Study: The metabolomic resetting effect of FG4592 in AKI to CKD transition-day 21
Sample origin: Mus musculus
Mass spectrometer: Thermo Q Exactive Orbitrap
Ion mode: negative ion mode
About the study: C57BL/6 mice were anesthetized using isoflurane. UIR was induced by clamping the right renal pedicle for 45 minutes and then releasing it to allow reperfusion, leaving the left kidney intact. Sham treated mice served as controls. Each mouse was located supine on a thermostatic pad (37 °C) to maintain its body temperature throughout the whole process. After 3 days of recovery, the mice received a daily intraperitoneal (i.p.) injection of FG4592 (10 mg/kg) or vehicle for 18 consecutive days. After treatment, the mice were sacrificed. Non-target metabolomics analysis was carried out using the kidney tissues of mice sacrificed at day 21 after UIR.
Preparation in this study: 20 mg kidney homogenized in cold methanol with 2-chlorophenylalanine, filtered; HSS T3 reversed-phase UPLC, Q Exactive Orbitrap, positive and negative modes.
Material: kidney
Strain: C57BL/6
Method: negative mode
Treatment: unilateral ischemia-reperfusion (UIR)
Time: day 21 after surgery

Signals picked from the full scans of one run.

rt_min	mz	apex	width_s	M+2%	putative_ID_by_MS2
11.49	134.893	3.2e6	7	-
11.50	367.217	3.3e7	5	4
11.50	467.142	1.2e6	4	-
11.52	353.234	1.1e6	8	3
11.54	597.240	1.3e6	5	-
11.54	269.046	1.1e6	4	-
11.55	141.923	1.8e6	4	-
11.55	89.023	1.6e6	5	-
11.57	149.993	5.0e6	8	-
11.60	235.101	1.0e7	5	5
11.60	128.034	2.7e6	14	-	C5H6NO3-
11.60	141.923	1.8e6	8	-
11.61	136.890	1.9e6	9	-
11.65	89.023	1.6e6	89	-
11.68	259.101	9.2e6	4	5
11.68	116.927	3.3e6	13	-
11.69	620.261	9.4e7	4	-
11.71	643.264	5.3e6	4	-
11.74	194.905	5.2e6	14	-
11.74	111.019	1.6e6	4	-
11.78	216.853	8.3e5	11	-
11.80	149.993	5.3e6	11	-
11.82	447.136	1.7e6	4	-
11.88	149.993	5.8e6	4	-
11.88	136.890	2.5e6	12	-
11.88	141.923	2.2e6	10	-
11.88	109.003	1.5e6	11	-
11.91	135.894	9.1e5	14	-
11.92	381.233	2.0e6	5	-
11.93	149.993	6.1e6	6	-
11.93	141.923	2.3e6	5	-
11.95	111.019	1.8e6	24	-
11.95	164.071	1.4e6	12	-	Phenylalanine, C9H11NO2 [M-H]-
11.96	136.890	2.4e6	3	-
11.99	237.117	4.2e6	5	4
11.99	128.034	2.6e6	21	-
11.99	109.003	1.6e6	8	-
11.99	135.894	8.9e5	7	-
12.03	136.890	2.5e6	5	-
12.07	109.003	1.7e6	9	-
12.08	149.993	6.4e6	6	-
12.10	134.893	8.1e6	44	-
12.10	136.890	2.5e6	6	-
12.10	164.071	1.4e6	8	-
12.10	135.030	1.1e6	6	-
12.10	135.894	9.4e5	5	-
12.11	149.993	6.5e6	11	-
12.18	261.117	3.1e6	4	-
12.18	135.030	1.1e6	9	-	C5H3N4O-
12.18	590.251	6.5e7	5	-
12.18	194.905	5.6e6	9	-
12.18	613.253	1.7e6	5	-
12.18	216.853	1.1e6	9	-
12.18	392.249	1.0e6	9	-
12.18	404.248	8.9e5	5	-
12.21	395.248	1.0e6	12	-
12.21	195.905	8.9e5	9	-
12.28	164.071	1.4e6	11	-	Phenylalanine, C9H11NO2 [M-H]-
12.30	136.890	2.3e6	6	-
12.32	135.894	8.6e5	9	-
12.33	149.993	6.8e6	6	-
12.33	141.923	2.6e6	16	-
12.33	249.150	8.6e5	4	-
12.37	277.145	1.4e7	7	2
12.42	130.086	2.3e6	59	-	C6H12NO2-
12.45	591.259	1.3e6	6	-
12.50	136.890	2.5e6	24	-
12.50	239.129	1.1e6	8	-	C13H19O4-
12.50	421.308	1.1e6	6	-
12.53	149.993	7.7e6	14	-
12.53	116.927	4.2e6	87	-
12.55	221.121	1.3e6	5	-
12.58	141.923	2.7e6	18	-
12.62	321.221	8.8e5	6	-	C16H34O4P-
12.67	128.034	2.5e6	25	-	C5H6NO3-
12.67	164.071	1.7e6	21	-	Phenylalanine, C9H11NO2 [M-H]-
12.67	101.023	1.6e6	152	-	C4H5O3-
12.72	193.086	2.2e6	7	-
12.77	149.993	7.7e6	13	-
12.77	141.923	2.5e6	9	-
12.77	630.389	1.2e6	6	-
12.79	265.148	5.0e6	6	-
12.79	297.154	2.7e6	8	-
12.79	164.071	1.7e6	8	-
12.79	520.269	9.8e5	6	-	LPS 18:2, C24H44NO9P [M-H]-
12.79	135.894	9.2e5	27	-
12.82	619.291	7.1e6	6	7	C29H48O12P-
12.82	544.270	3.9e6	6	-
12.82	239.060	1.8e6	5	-
12.84	540.332	1.1e7	12	6
12.84	329.249	1.0e6	24	-
12.84	432.280	9.4e5	8	-
12.92	619.291	5.7e6	6	-
12.92	111.019	2.0e6	48	-
12.92	164.071	1.9e6	14	-
12.92	568.270	1.7e6	6	-
12.92	520.269	8.9e5	6	-
12.95	135.030	1.0e6	25	-	C5H3N4O-
13.02	149.993	9.0e6	16	-
13.05	279.197	1.6e7	6	2
13.05	128.034	2.5e6	72	-	C5H6NO3-
13.05	344.136	9.2e5	6	-
13.08	498.356	1.8e6	6	-
13.10	379.235	3.3e7	20	5
13.10	555.274	1.2e7	11	6	LPG 22:6, C28H45O9P [M-H]-
13.10	333.229	1.2e7	20	6
13.10	311.169	1.1e7	6	4
13.10	507.274	4.7e6	6	-
13.10	571.290	3.3e6	6	-	C25H48O12P-
13.10	111.019	2.2e6	22	-
13.10	655.200	1.3e6	4	-
13.13	531.274	2.8e6	6	-	LPG 20:4, C26H45O9P [M-H]-
13.13	496.269	2.0e6	6	-
13.18	149.993	9.9e6	9	-
13.18	522.285	1.9e6	6	-	C24H45NO9P-
13.18	309.175	1.8e6	6	-
13.20	507.274	3.1e6	6	-
13.23	134.046	9.2e5	83	-	C5H4N5-
13.25	459.204	1.0e6	8	-
13.28	149.993	9.6e6	6	-
13.28	164.071	1.9e6	20	-	Phenylalanine, C9H11NO2 [M-H]-
13.30	191.107	2.7e6	19	-
13.30	109.003	2.7e6	11	-
13.30	597.306	1.2e6	6	-	LPI 18:1, C27H51O12P [M-H]-
13.30	136.998	9.1e5	14	-
13.33	405.090	2.0e6	11	14
13.33	522.285	2.0e6	6	-
13.33	359.085	9.6e5	14	15
13.36	134.893	3.1e7	22	34
13.36	132.899	1.6e6	9	-
13.36	464.127	1.4e6	77	-
13.36	144.922	9.6e5	8	-
13.38	135.894	3.7e6	22	34
13.38	437.108	3.1e6	14	46
13.38	515.086	1.2e6	16	49
13.38	117.927	9.9e5	23	-
13.38	497.076	9.2e5	16	52
13.38	136.998	9.1e5	8	-
13.41	325.185	2.9e7	6	4
13.41	429.196	1.8e7	11	-
13.41	375.276	1.5e7	12	-
13.41	116.927	7.4e6	51	-
13.41	115.919	5.1e6	12	-
13.41	141.923	4.4e6	42	-
13.41	365.247	3.2e6	9	58
13.41	135.970	1.2e6	12	-
13.41	135.030	9.5e5	29	-	C5H3N4O-
13.43	293.180	4.8e6	5	-
13.43	557.290	3.2e6	6	-
13.43	483.274	3.2e6	5	-
13.43	566.348	2.5e6	12	-
13.46	136.890	9.0e6	6	-
13.46	420.251	6.7e6	5	-
13.49	421.228	4.8e6	6	-
13.49	509.289	3.4e6	6	5
13.51	568.363	5.1e6	20	7
13.54	141.923	3.6e6	12	-
13.54	136.998	8.9e5	12	-
13.56	149.993	1.2e7	9	-
13.56	459.204	9.8e6	6	5
13.56	281.213	1.7e6	4	-
13.59	485.284	8.1e6	6	-
13.59	653.303	3.1e6	6	-
13.59	559.306	2.0e6	6	-
13.71	339.200	1.1e7	6	5
13.74	653.303	3.7e6	5	7
13.74	181.071	2.9e6	137	-	C6H14O6 [M-H]-
13.74	111.019	2.6e6	32	-
13.77	599.322	2.2e7	6	6
13.79	136.998	8.9e5	9	-
13.79	135.030	8.4e5	17	-	C5H3N4O-
13.82	149.993	1.3e7	14	-
13.82	317.213	6.3e6	5	-
13.82	305.249	4.2e6	11	3
13.84	459.204	3.5e6	11	5
13.87	524.300	1.0e7	8	5
13.90	473.284	1.5e7	5	-
13.90	391.226	1.4e6	6	-
13.90	114.055	1.3e6	90	-
13.92	524.279	6.8e6	6	-
13.95	149.993	1.6e7	6	1
13.95	141.923	4.2e6	7	-
13.95	109.003	3.7e6	38	2
13.95	136.998	1.1e6	11	-
13.97	491.343	3.9e7	20	11
13.97	500.279	1.5e7	6	-
13.97	447.137	6.2e6	52	14
13.97	401.132	2.5e6	52	-
13.97	537.348	1.7e6	21	14
13.97	369.160	1.0e6	40	11
13.97	836.583	9.4e5	52	-
